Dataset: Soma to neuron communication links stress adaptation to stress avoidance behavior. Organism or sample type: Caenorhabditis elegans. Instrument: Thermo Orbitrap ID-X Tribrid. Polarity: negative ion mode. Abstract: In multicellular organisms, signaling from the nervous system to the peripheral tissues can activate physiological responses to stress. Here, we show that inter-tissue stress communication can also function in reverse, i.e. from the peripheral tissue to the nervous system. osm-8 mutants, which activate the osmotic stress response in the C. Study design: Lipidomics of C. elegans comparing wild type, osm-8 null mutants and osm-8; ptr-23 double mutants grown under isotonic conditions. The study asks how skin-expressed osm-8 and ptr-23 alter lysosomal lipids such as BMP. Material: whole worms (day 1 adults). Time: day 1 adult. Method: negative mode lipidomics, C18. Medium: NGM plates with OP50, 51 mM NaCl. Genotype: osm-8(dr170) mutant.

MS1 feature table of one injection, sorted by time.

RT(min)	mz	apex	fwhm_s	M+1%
10.50	787.6293	9.3e4	8	-
10.53	598.3050	1.5e5	8	56
10.53	467.4464	8.1e4	8	-
10.53	523.2754	3.6e4	20	-
10.55	700.3233	1.9e5	15	30
10.55	872.5620	7.1e4	17	-
10.55	992.5804	5.4e4	12	-
10.55	402.1846	4.1e4	15	-
10.58	776.5225	1.1e5	8	46
10.58	473.2745	8.9e4	113	-
10.58	831.5495	7.8e4	12	-
10.58	814.5590	6.9e4	12	-
10.58	467.3737	6.0e4	70	-
10.58	471.2959	5.0e4	90	-
10.58	563.2707	4.7e4	94	-
10.58	309.1342	4.4e4	11	-
10.58	483.3687	4.4e4	11	-
10.58	446.2471	4.0e4	9	-
10.58	451.2544	3.7e4	24	-
10.60	461.2025	1.2e5	256	-
10.60	477.3064	6.5e4	21	-
10.60	411.2747	4.6e4	9	-
10.60	397.2591	4.6e4	40	-
10.60	381.3005	3.7e4	24	-
10.60	617.3173	3.6e4	15	-
10.63	535.3121	6.5e4	174	-
10.63	295.2277	5.8e4	257	-
10.63	467.3374	4.7e4	9	-
10.63	619.3329	4.4e4	24	-
10.63	409.2953	4.0e4	20	-
10.63	327.1081	3.9e4	47	-
10.63	427.3424	3.8e4	9	-
10.63	474.2422	3.5e4	26	-
10.65	795.6462	2.3e5	9	-
10.65	499.2908	6.2e4	134	-
10.65	448.2266	5.5e4	61	-
10.65	557.2963	4.7e4	47	-
10.65	605.3540	4.5e4	18	-
10.65	577.3227	4.5e4	24	-
10.65	471.3321	4.2e4	27	-
10.65	270.2154	4.2e4	58	-
10.65	549.3277	3.8e4	23	-
10.65	436.2264	3.7e4	17	-
10.68	410.3635	1.7e5	8	-
10.68	799.6273	8.7e4	8	-
10.68	404.2003	6.3e4	139	-
10.68	273.9784	5.5e4	23	-
10.68	257.2395	5.0e4	35	-
10.68	782.6368	4.3e4	8	-
10.68	571.2755	3.9e4	11	-
10.68	383.3163	3.6e4	20	-
10.71	782.5328	8.2e4	6	-
10.71	798.5281	6.9e4	8	-
10.71	435.1867	4.6e4	137	-
10.71	503.2129	4.4e4	90	-
10.71	416.0216	4.0e4	34	-
10.73	744.5177	2.1e5	11	43
10.76	747.5172	1.8e5	11	41
10.76	785.5326	1.5e5	11	-
10.76	782.4947	5.6e4	6	-
10.78	820.5100	1.0e5	8	-
10.81	898.5777	1.9e5	11	67
10.83	664.3962	5.4e4	6	-
10.83	301.2171	4.5e4	37	-
10.83	819.5494	4.4e4	6	-
10.86	914.5132	5.1e4	6	-
10.86	478.2374	5.0e4	18	-
10.86	543.3171	4.5e4	17	-
10.86	367.1758	4.3e4	34	-
10.86	392.2003	4.3e4	35	-
10.86	513.2701	4.2e4	81	-
10.88	462.2423	6.6e4	104	-
10.88	577.3227	4.9e4	50	-
10.88	527.2856	4.0e4	12	-
10.88	344.1792	3.8e4	18	-
10.91	861.5485	1.5e5	9	39
10.91	319.1760	1.4e5	222	-
10.91	441.3217	6.6e4	168	-
10.91	395.3162	5.6e4	90	-
10.91	459.1867	5.2e4	146	-
10.91	565.2866	5.2e4	11	-
10.91	393.1762	4.6e4	79	-
10.91	808.5121	3.9e4	12	-
10.91	511.3998	3.9e4	8	-
10.91	474.2861	3.9e4	17	-
10.91	603.3383	3.9e4	23	-
10.91	302.1324	3.8e4	30	-
10.91	547.2390	3.7e4	24	-
10.93	726.5073	2.0e5	11	-
10.93	477.2337	1.9e5	338	-
10.93	434.2108	6.8e4	55	-
10.93	457.3166	5.8e4	101	-
10.93	549.2548	5.2e4	61	-
10.93	476.2578	4.8e4	78	-
10.93	297.0976	4.4e4	24	-
10.93	477.1972	4.0e4	46	-
10.93	633.3485	4.0e4	44	-
10.93	467.3375	3.5e4	23	-
10.96	840.5746	1.2e5	11	72
10.96	521.2601	7.1e4	317	-
10.96	447.1868	6.4e4	323	-
10.96	360.1740	6.3e4	170	-
10.96	589.2861	5.9e4	361	-
10.96	453.2337	5.7e4	47	-
10.96	481.2288	5.3e4	14	-
10.96	389.1448	4.6e4	306	-
10.96	523.2756	4.3e4	17	-
10.96	535.2392	4.3e4	15	-
10.96	427.3425	4.3e4	11	-
10.96	317.9765	4.2e4	34	-
10.96	362.1898	4.0e4	46	-
10.96	339.2173	4.0e4	58	-
10.96	479.2128	3.9e4	34	-
10.98	405.1762	1.7e5	693	-
10.98	682.2820	6.8e4	6	-
10.98	551.2706	5.5e4	270	-
10.98	507.2807	4.6e4	107	-
10.98	433.1710	4.4e4	75	-
10.98	537.2551	4.3e4	6	-
10.98	401.2902	4.3e4	12	-
10.98	607.3333	4.2e4	35	-
10.98	453.3580	3.9e4	14	-
10.98	411.2748	3.6e4	9	-
11.01	695.4886	2.1e5	12	48
11.01	948.5927	1.4e5	9	64
11.01	349.1864	6.2e4	189	-
11.01	459.2959	6.0e4	122	-
11.01	359.2435	5.7e4	56	-
11.01	446.2473	4.9e4	139	-
11.01	389.2540	4.7e4	27	-
11.01	402.2211	4.3e4	46	-
11.01	436.2265	4.2e4	8	-
11.01	520.2841	3.9e4	14	-
11.01	489.1970	3.6e4	6	-
11.04	415.2333	1.9e5	288	-
11.04	501.3065	7.6e4	87	-
11.04	790.5591	5.7e4	8	-
11.04	651.2511	5.1e4	14	-
11.06	806.5331	2.1e5	11	54
11.06	375.2020	2.0e5	786	-
11.06	445.2075	1.6e5	300	-
11.06	445.2802	6.2e4	87	-
11.06	513.3064	4.9e4	65	-
11.06	587.3069	4.9e4	132	-
11.06	281.1030	4.7e4	30	-
11.06	754.5385	4.4e4	8	-
11.09	881.5653	1.0e5	12	59
11.09	864.5749	7.3e4	6	-
11.09	1042.5963	5.7e4	12	-
11.09	257.2120	5.1e4	70	-
11.09	483.3687	4.8e4	38	-
11.09	353.3057	4.7e4	30	-
11.09	323.1498	4.7e4	205	-
11.09	744.5536	4.6e4	6	-
11.09	557.3327	4.5e4	12	-
11.09	261.1705	4.5e4	44	-
11.09	469.2439	4.4e4	8	-
11.09	260.1583	4.3e4	12	-
11.09	593.3176	4.0e4	15	-
11.09	439.3061	3.7e4	35	-
11.09	373.2592	3.6e4	24	-
11.11	397.2227	6.7e4	105	-
11.11	339.2536	6.3e4	131	-
11.11	479.2494	5.1e4	91	-
11.11	415.3061	5.0e4	23	-
11.11	854.5470	4.7e4	11	-
11.11	455.3738	4.5e4	41	-
11.11	557.2599	4.1e4	8	-
11.11	461.3116	4.1e4	24	-
11.11	409.3320	4.0e4	33	-
11.11	381.1914	4.0e4	34	-
11.11	557.2963	3.8e4	61	-
11.14	796.6528	7.5e4	11	-
11.14	573.2912	5.9e4	145	-
11.14	337.2361	5.6e4	49	-
11.14	376.2054	4.9e4	66	-
11.14	281.1757	4.2e4	81	-
11.14	499.2181	3.5e4	17	-
11.16	812.5440	9.2e4	9	-
11.16	662.4762	6.8e4	8	-
11.19	664.3964	2.3e5	11	44
11.21	936.5933	1.1e5	11	59
11.24	898.5777	8.5e4	11	61
11.26	808.5104	9.5e4	12	-
11.26	832.5101	8.4e4	9	-
11.26	746.5125	5.9e4	8	-
11.26	345.1187	5.5e4	163	-
11.26	565.2862	4.7e4	12	-
11.26	561.2549	4.7e4	52	-
11.26	253.1807	4.2e4	26	-
11.26	453.3580	4.0e4	12	-
11.29	778.5589	1.2e5	9	53
11.29	345.2278	1.0e5	232	-
11.29	775.5956	9.4e4	9	-
11.29	700.4913	5.7e4	11	-
11.29	423.3839	5.6e4	90	-
11.29	331.2125	5.2e4	78	-
11.29	297.0975	4.6e4	9	-
11.29	416.0215	4.6e4	20	-
11.29	409.2955	4.4e4	104	-
11.29	473.3117	4.0e4	9	-
11.29	416.2003	3.9e4	49	-
11.29	587.3432	3.9e4	37	-
11.29	314.1688	3.8e4	15	-
11.31	776.5220	1.8e5	15	50
11.31	770.4945	7.7e4	18	-
11.31	589.3590	3.8e4	44	-
11.31	460.2631	3.5e4	11	-
11.31	487.3275	3.5e4	6	-
11.34	432.2316	6.9e4	155	-
11.34	357.2642	6.7e4	32	-
11.34	559.3485	4.8e4	132	-
11.34	411.2749	4.7e4	12	-
11.34	429.3216	4.0e4	9	-
11.34	477.3063	4.0e4	21	-
11.34	270.2154	3.9e4	20	-
11.34	469.2803	3.7e4	8	-
11.34	497.3479	3.5e4	14	-
11.37	563.4677	1.8e5	11	38
11.37	375.2383	7.4e4	56	-
11.37	515.2494	6.9e4	189	-
11.37	274.1011	6.1e4	61	-
11.37	367.2485	6.1e4	114	-
11.37	416.2367	5.1e4	82	-
11.37	811.5478	5.1e4	6	-
11.37	314.1325	4.8e4	35	-
11.37	469.3167	4.8e4	21	-
11.37	549.3277	4.7e4	44	-
11.37	309.1342	4.6e4	94	-
11.37	1472.0688	4.2e4	15	-
11.37	381.3006	3.8e4	23	-
11.37	904.6057	3.8e4	8	-
11.37	471.3322	3.8e4	17	-
11.39	721.5042	2.3e5	15	47
11.39	257.1756	8.9e4	129	-
11.39	845.5650	8.8e4	14	44
11.39	1006.5959	8.4e4	12	55
11.39	545.2600	6.4e4	190	-
11.39	818.5460	5.4e4	9	-
11.39	273.9785	4.5e4	24	-
11.39	353.3058	4.4e4	17	-
11.39	605.3538	3.7e4	14	-
11.42	770.5329	1.3e5	9	50
11.42	886.5777	1.1e5	11	41
11.42	448.2265	5.4e4	24	-
11.42	367.1757	5.0e4	73	-
11.42	603.3018	4.7e4	85	-
11.42	445.1707	3.5e4	17	-
11.44	881.6093	4.8e4	18	-
11.44	280.2361	4.7e4	53	-
11.44	1473.0714	4.5e4	15	-
11.44	547.2392	4.4e4	12	-
11.44	437.2024	4.2e4	73	-
11.44	593.3176	3.6e4	15	-
11.47	455.2646	5.9e4	175	-
11.47	536.2790	3.5e4	17	-
11.49	758.5331	1.4e5	9	44
11.49	808.5491	8.7e4	11	-
11.49	804.5548	4.2e4	6	-
11.49	399.3112	3.7e4	40	-
11.52	796.5096	7.7e4	8	-
11.52	575.2705	4.8e4	94	-
11.52	281.1029	4.5e4	30	-
11.52	451.2545	3.8e4	11	-
11.52	393.1762	3.8e4	20	-
11.54	761.5327	1.2e5	11	48
11.54	824.5438	5.6e4	6	-
11.54	476.2577	4.1e4	17	-
11.54	529.2282	3.5e4	9	-
11.54	460.2628	3.5e4	8	-
11.57	288.1167	5.7e4	18	-
11.57	537.2549	4.4e4	15	-
11.57	427.3424	4.2e4	33	-
11.59	819.5493	9.2e4	12	50
11.59	967.6588	4.8e4	9	-
11.59	297.0974	3.7e4	17	-
11.62	980.5804	9.3e4	9	44
11.62	655.5514	7.3e4	6	-
11.62	802.5594	5.8e4	8	-
11.64	491.2129	4.3e4	17	-
11.64	453.2338	3.8e4	26	-
11.64	300.1168	3.6e4	35	-
11.67	555.3834	1.9e5	9	37
11.67	774.5641	5.9e4	8	-
11.69	846.5255	8.4e4	6	-
11.69	305.0229	4.1e4	6	-
11.69	481.2286	4.0e4	44	-
11.72	688.4913	1.7e5	9	-
11.72	835.5116	9.9e4	11	76
11.72	936.5934	8.0e4	9	-
11.75	575.3433	7.0e4	172	-
11.75	605.3176	4.3e4	36	-
11.77	875.5641	1.1e5	9	-
11.77	427.2696	6.3e4	263	-
11.77	713.5120	4.8e4	9	-
11.77	416.0216	3.9e4	14	-
11.77	593.3175	3.6e4	6	-
11.77	467.3375	3.5e4	14	-
11.80	892.6055	1.6e5	11	-
11.80	814.5943	9.5e4	15	57
11.80	353.1601	6.7e4	32	-
11.80	478.2371	4.5e4	32	-
11.80	273.9785	4.1e4	32	-
11.80	503.3222	4.0e4	14	-
11.82	768.5538	9.7e4	8	-
11.82	425.3268	8.8e4	27	-
11.82	423.3840	7.6e4	26	-
11.82	340.2934	6.4e4	24	-
11.82	499.2544	6.0e4	139	-
11.82	429.2853	5.8e4	177	-
11.82	545.3327	5.7e4	75	-
11.82	520.2842	5.3e4	12	-
11.82	469.3166	5.3e4	15	-
11.82	439.3788	4.6e4	35	-
11.82	497.3843	4.4e4	43	-
11.82	469.2439	4.2e4	41	-
11.82	873.6337	4.2e4	9	-
11.82	339.2171	4.2e4	21	-
11.82	533.3326	3.5e4	15	-
11.85	797.6032	1.4e5	11	53
11.85	361.2227	1.3e5	254	-
11.85	325.2382	1.1e5	134	-
11.85	787.5740	6.8e4	14	-
11.85	341.2693	6.7e4	169	-
11.85	405.2489	5.2e4	168	-
11.85	483.3323	5.2e4	38	-
11.85	270.2154	5.1e4	38	-
11.85	409.3319	5.0e4	15	-
11.85	477.3064	4.7e4	24	-
11.85	344.1791	4.3e4	20	-
11.85	430.2159	4.0e4	15	-
11.85	603.3382	3.8e4	32	-
11.87	801.5470	1.1e5	11	-
11.87	255.1600	9.4e4	370	-
11.87	297.1706	7.9e4	128	-
11.87	376.1690	5.8e4	88	-
11.87	455.3010	5.0e4	105	-
11.87	353.3057	4.9e4	23	-
11.87	443.3010	4.8e4	104	-
11.87	551.3069	4.0e4	36	-
11.90	455.3374	6.3e4	59	-
11.90	467.3737	5.3e4	55	-
11.90	427.3423	5.1e4	27	-
11.90	453.3944	4.8e4	18	-
11.90	429.3217	4.0e4	27	-
11.90	362.1897	3.9e4	29	-
11.90	309.2797	3.8e4	32	-
11.90	537.3461	3.6e4	17	-
11.92	975.6241	6.7e4	14	-
11.92	389.2540	4.4e4	62	-
11.92	439.3061	4.2e4	44	-
11.92	381.3005	3.5e4	24	-
11.95	271.2277	8.1e4	362	-
11.95	473.2024	6.3e4	253	-
11.95	416.2003	4.2e4	81	-
11.95	357.2642	4.0e4	17	-
11.97	671.4888	7.6e4	12	53
11.97	573.2913	4.7e4	151	-
11.97	402.2210	4.5e4	30	-
11.97	383.3162	3.7e4	20	-
12.00	796.5101	1.1e5	8	-
12.00	808.5488	7.1e4	6	-
12.00	253.1807	4.8e4	37	-
12.00	393.1762	4.2e4	26	-
12.00	416.0215	3.5e4	17	-
12.02	950.6087	1.3e5	12	54
12.02	448.2266	4.2e4	34	-
12.02	288.1168	4.0e4	47	-
12.02	289.9980	3.7e4	9	-
12.02	474.2421	3.7e4	14	-
12.02	471.3323	3.6e4	26	-
12.05	483.3686	5.4e4	38	-
12.05	549.2549	4.8e4	26	-
12.08	485.3115	5.7e4	110	-
12.08	476.2578	4.2e4	29	-
12.08	401.2903	4.1e4	8	-
12.08	288.2924	3.8e4	20	-
12.08	411.2746	3.7e4	9	-
12.10	800.5434	2.2e5	9	-
12.10	822.5255	2.2e5	11	52
12.10	962.6085	1.0e5	12	54
12.10	345.1186	5.0e4	11	-
12.10	904.5281	4.5e4	8	-
12.10	261.1705	4.3e4	11	-
12.10	499.3272	4.2e4	93	-
12.10	492.2529	3.8e4	14	-
12.10	381.1913	3.4e4	18	-
12.13	577.3227	5.0e4	61	-
12.13	768.5538	3.7e4	8	-
12.13	477.1973	3.7e4	27	-
12.13	833.6001	3.5e4	8	-
12.15	792.5749	2.3e5	9	46
12.15	764.5225	1.3e5	9	55
12.15	585.4847	7.2e4	6	-
12.15	784.5104	6.2e4	12	-
12.20	756.5539	7.6e4	8	-
12.20	305.0229	5.1e4	11	-
12.23	772.5488	4.7e4	14	-
12.23	299.0061	4.1e4	6	-
12.23	317.9766	3.9e4	18	-
